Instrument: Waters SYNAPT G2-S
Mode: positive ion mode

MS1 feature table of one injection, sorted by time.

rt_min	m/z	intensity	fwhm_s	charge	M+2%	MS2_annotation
9.77	806.5625	5.4e4	55	1	-
9.77	830.5636	3.2e4	35	-	-
9.77	822.5292	2.0e4	39	-	-
9.77	792.5876	1.5e4	17	1	-
9.77	823.5428	9.6e3	34	-	-
9.77	795.5149	9.4e3	51	-	-
9.77	748.4822	9.1e3	35	-	-
9.77	792.5154	8.7e3	14	-	-
9.77	761.4984	5.1e3	64	-	-
9.83	784.5786	9.7e4	44	1	-
9.83	369.3510	5.2e4	17	-	-	C27H45+
9.83	732.5519	1.6e4	17	1	-
9.83	747.4876	6.3e3	96	-	-
9.83	803.0127	3.5e3	71	-	-
9.97	758.5675	1.1e6	30	1	10	C42H81NO8P+
9.97	846.5499	5.2e3	79	-	-
10.06	784.5017	1.1e4	60	-	-
10.06	781.0506	1.0e4	42	-	-
10.06	805.5290	5.7e3	29	-	-
10.06	759.4957	5.5e3	91	-	-
10.06	811.5289	4.5e3	67	-	-
10.06	768.4863	3.9e3	34	-	-
10.06	731.4776	3.6e3	41	-	-
10.12	784.5117	3.9e3	24	-	-
10.12	830.5440	3.7e3	46	-	-
10.12	779.5140	3.7e3	45	-	-
10.12	720.4615	3.7e3	29	-	-
10.12	814.5368	3.3e3	33	-	-
10.12	788.0127	2.8e3	72	-	-
10.12	813.9208	2.8e3	17	-	-
10.18	703.5731	1.1e4	29	1	-
10.18	822.5206	6.3e3	24	-	-
10.18	762.4880	5.3e3	24	-	-
10.18	835.5458	4.9e3	29	-	-
10.18	841.5509	4.0e3	33	-	-
10.18	837.5537	4.0e3	59	-	-
10.18	810.0233	3.9e3	30	-	-
10.18	832.5239	3.4e3	58	-	-
10.18	821.0283	3.2e3	46	-	-
10.18	778.6919	2.9e3	21	-	-
